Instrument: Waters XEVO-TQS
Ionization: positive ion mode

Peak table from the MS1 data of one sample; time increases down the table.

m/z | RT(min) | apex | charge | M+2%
244.630 | 0.99 | 3.0e7 | - | -
227.429 | 0.99 | 2.8e7 | - | -
244.567 | 0.99 | 2.8e7 | - | -
244.504 | 0.99 | 2.4e7 | - | -
244.441 | 0.99 | 2.2e7 | - | -
245.260 | 0.99 | 2.1e7 | - | -
260.823 | 0.99 | 1.7e7 | - | -
261.012 | 0.99 | 1.7e7 | - | -
244.378 | 0.99 | 1.7e7 | - | -
260.697 | 0.99 | 1.6e7 | - | -
260.634 | 0.99 | 1.5e7 | - | -
261.075 | 0.99 | 1.5e7 | - | -
260.508 | 0.99 | 1.3e7 | - | -
261.138 | 0.99 | 1.3e7 | - | -
281.868 | 0.99 | 1.2e7 | - | -
184.836 | 0.99 | 1.2e7 | - | -
281.553 | 0.99 | 1.1e7 | - | -
184.773 | 0.99 | 1.1e7 | - | -
223.838 | 1.02 | 1.9e7 | - | -
224.027 | 1.02 | 1.8e7 | - | -
223.901 | 1.02 | 1.7e7 | - | -
223.775 | 1.02 | 1.6e7 | - | -
132.099 | 1.02 | 1.6e7 | - | -
131.784 | 1.02 | 1.6e7 | - | -
131.847 | 1.02 | 1.6e7 | - | -
223.712 | 1.02 | 1.5e7 | - | -
132.036 | 1.02 | 1.5e7 | - | -
131.973 | 1.02 | 1.5e7 | - | -
131.595 | 1.02 | 1.5e7 | - | -
131.910 | 1.02 | 1.4e7 | - | -
223.649 | 1.02 | 1.3e7 | - | -
131.658 | 1.02 | 1.3e7 | - | -
132.162 | 1.02 | 1.2e7 | - | -
132.225 | 1.02 | 1.2e7 | - | -
131.721 | 1.02 | 1.2e7 | - | -
131.532 | 1.02 | 1.0e7 | - | -
224.153 | 1.02 | 1.0e7 | - | -
359.430 | 1.05 | 2.8e7 | - | -
211.047 | 1.09 | 1.4e7 | - | -
210.858 | 1.09 | 1.2e7 | - | -
210.669 | 1.09 | 1.1e7 | - | -
210.795 | 1.09 | 1.1e7 | - | -
210.921 | 1.09 | 1.0e7 | - | -
210.984 | 1.09 | 9.9e6 | - | -
110.739 | 1.09 | 7.4e6 | - | -
212.307 | 1.12 | 9.1e6 | - | -
430.251 | 1.12 | 6.9e6 | - | -
184.899 | 1.19 | 1.0e7 | - | -
366.424 | 1.19 | 8.0e6 | - | -
185.151 | 1.19 | 7.6e6 | - | -
366.487 | 1.19 | 7.3e6 | - | -
212.434 | 1.25 | 8.0e6 | - | -
430.188 | 1.25 | 7.0e6 | - | -
95.050 | 1.29 | 4.1e7 | - | -
94.672 | 1.29 | 4.0e7 | - | -
94.735 | 1.29 | 4.0e7 | - | -
94.924 | 1.29 | 4.0e7 | - | -
94.798 | 1.29 | 3.9e7 | - | -
94.987 | 1.29 | 3.8e7 | - | -
94.861 | 1.29 | 3.8e7 | - | -
95.113 | 1.29 | 3.5e7 | - | -
94.546 | 1.29 | 3.4e7 | - | -
94.609 | 1.29 | 3.3e7 | - | -
95.176 | 1.29 | 3.2e7 | - | -
94.483 | 1.29 | 3.2e7 | - | -
94.420 | 1.29 | 2.8e7 | - | -
126.869 | 1.29 | 2.7e7 | - | -
127.058 | 1.29 | 2.6e7 | - | -
126.743 | 1.29 | 2.6e7 | - | -
126.806 | 1.29 | 2.5e7 | - | -
126.932 | 1.29 | 2.5e7 | - | -
126.680 | 1.29 | 2.4e7 | - | -
126.995 | 1.29 | 2.2e7 | - | -
127.121 | 1.29 | 2.2e7 | - | -
95.239 | 1.29 | 2.2e7 | - | -
126.554 | 1.29 | 2.1e7 | - | -
126.617 | 1.29 | 2.0e7 | - | -
113.134 | 1.29 | 2.0e7 | - | -
112.504 | 1.29 | 1.8e7 | - | -
127.184 | 1.29 | 1.8e7 | - | -
126.491 | 1.29 | 1.8e7 | - | -
113.197 | 1.29 | 1.7e7 | - | -
346.262 | 1.29 | 1.5e7 | - | -
112.440 | 1.29 | 1.5e7 | - | -
126.428 | 1.29 | 1.4e7 | - | -
112.377 | 1.29 | 1.1e7 | - | -
184.584 | 1.29 | 7.8e6 | - | -
268.636 | 1.29 | 7.7e6 | - | -
366.739 | 1.29 | 6.4e6 | - | -
212.370 | 1.32 | 8.7e6 | - | -
141.172 | 1.39 | 1.2e7 | - | -
327.989 | 1.42 | 8.4e6 | - | -
96.689 | 1.45 | 3.0e7 | - | -
97.067 | 1.45 | 3.0e7 | - | -
228.941 | 1.49 | 9.9e6 | - | -
228.752 | 1.49 | 8.9e6 | - | -
363.148 | 1.49 | 8.4e6 | - | -
461.250 | 1.49 | 8.2e6 | - | -
91.270 | 1.52 | 8.9e6 | - | -
96.185 | 1.59 | 4.4e7 | - | -
95.491 | 1.59 | 3.9e7 | - | -
95.428 | 1.59 | 3.6e7 | - | -
96.248 | 1.59 | 2.8e7 | - | -
96.311 | 1.59 | 1.6e7 | - | -
110.928 | 1.62 | 1.6e7 | - | -
345.884 | 1.62 | 1.6e7 | - | -
110.865 | 1.62 | 1.5e7 | - | -
111.054 | 1.62 | 1.5e7 | - | -
110.676 | 1.62 | 1.5e7 | - | -
110.802 | 1.62 | 1.4e7 | - | -
110.991 | 1.62 | 1.4e7 | - | -
110.613 | 1.62 | 1.4e7 | - | -
111.117 | 1.62 | 1.4e7 | - | -
110.739 | 1.62 | 1.3e7 | - | -
111.180 | 1.62 | 1.3e7 | - | -
110.550 | 1.62 | 1.1e7 | - | -
96.374 | 1.62 | 1.1e7 | - | -
345.820 | 1.65 | 1.5e7 | - | -
185.592 | 1.65 | 8.8e6 | - | -
185.844 | 1.69 | 1.2e7 | - | -
185.907 | 1.69 | 1.1e7 | - | -
186.033 | 1.69 | 1.1e7 | - | -
185.718 | 1.69 | 1.0e7 | - | -
303.416 | 1.76 | 1.2e7 | - | -
140.794 | 1.79 | 4.4e7 | - | -
140.857 | 1.79 | 4.2e7 | - | -
140.668 | 1.79 | 4.1e7 | - | -
140.605 | 1.79 | 4.1e7 | - | -
140.983 | 1.79 | 4.1e7 | - | -
141.109 | 1.79 | 4.0e7 | - | -
140.542 | 1.79 | 3.8e7 | - | -
141.046 | 1.79 | 3.7e7 | - | -
136.950 | 1.79 | 3.5e7 | - | -
141.172 | 1.79 | 3.3e7 | - | -
137.013 | 1.79 | 3.3e7 | - | -
176.267 | 1.79 | 3.2e7 | - | -
136.698 | 1.79 | 3.1e7 | - | -
140.479 | 1.79 | 2.9e7 | - | -
154.971 | 1.79 | 2.7e7 | - | -
155.034 | 1.79 | 2.6e7 | - | -
141.235 | 1.79 | 2.6e7 | - | -
155.097 | 1.79 | 2.6e7 | - | -
154.593 | 1.79 | 2.6e7 | - | -
140.416 | 1.79 | 2.5e7 | - | -
175.322 | 1.79 | 2.3e7 | - | -
136.446 | 1.79 | 2.2e7 | - | -
154.467 | 1.79 | 2.1e7 | - | -
126.932 | 1.79 | 2.0e7 | - | -
126.995 | 1.79 | 1.8e7 | - | -
127.058 | 1.79 | 1.7e7 | - | -
127.121 | 1.79 | 1.6e7 | - | -
127.184 | 1.79 | 1.5e7 | - | -
126.617 | 1.79 | 1.5e7 | - | -
94.861 | 1.79 | 1.3e7 | - | -
94.987 | 1.79 | 1.3e7 | - | -
126.491 | 1.79 | 1.2e7 | - | -
94.735 | 1.79 | 1.1e7 | - | -
95.113 | 1.79 | 1.1e7 | - | -
114.772 | 1.79 | 1.0e7 | - | -
136.887 | 1.82 | 4.1e7 | - | -
136.824 | 1.82 | 3.6e7 | - | -
136.761 | 1.82 | 3.6e7 | - | -
137.076 | 1.82 | 3.5e7 | - | -
137.139 | 1.82 | 3.3e7 | - | -
136.635 | 1.82 | 3.1e7 | - | -
136.572 | 1.82 | 2.8e7 | - | -
154.908 | 1.82 | 2.8e7 | - | -
154.845 | 1.82 | 2.7e7 | - | -
154.782 | 1.82 | 2.7e7 | - | -
137.202 | 1.82 | 2.7e7 | - | -
154.656 | 1.82 | 2.6e7 | - | -
154.719 | 1.82 | 2.6e7 | - | -
136.509 | 1.82 | 2.5e7 | - | -
154.530 | 1.82 | 2.4e7 | - | -
155.160 | 1.82 | 2.4e7 | - | -
155.223 | 1.82 | 2.0e7 | - | -
126.869 | 1.82 | 1.8e7 | - | -
137.265 | 1.82 | 1.8e7 | - | -
154.404 | 1.82 | 1.7e7 | - | -
126.743 | 1.82 | 1.5e7 | - | -
126.680 | 1.82 | 1.5e7 | - | -
136.383 | 1.82 | 1.4e7 | - | -
155.286 | 1.82 | 1.3e7 | - | -
126.554 | 1.82 | 1.3e7 | - | -
346.073 | 1.86 | 1.7e7 | - | -
126.806 | 1.86 | 1.5e7 | - | -
198.950 | 1.89 | 3.7e7 | - | -
199.265 | 1.89 | 2.4e7 | - | -
186.789 | 1.89 | 1.9e7 | - | -
186.852 | 1.89 | 1.9e7 | - | -
186.978 | 1.89 | 1.7e7 | - | -
186.915 | 1.89 | 1.6e7 | - | -
186.663 | 1.89 | 1.6e7 | - | -
187.041 | 1.89 | 1.5e7 | - | -
229.130 | 1.92 | 1.3e7 | - | -
261.075 | 1.96 | 1.8e7 | - | -
228.941 | 1.96 | 1.5e7 | - | -
228.437 | 1.96 | 1.2e7 | - | -
260.886 | 1.99 | 2.2e7 | - | -
260.697 | 1.99 | 2.1e7 | - | -
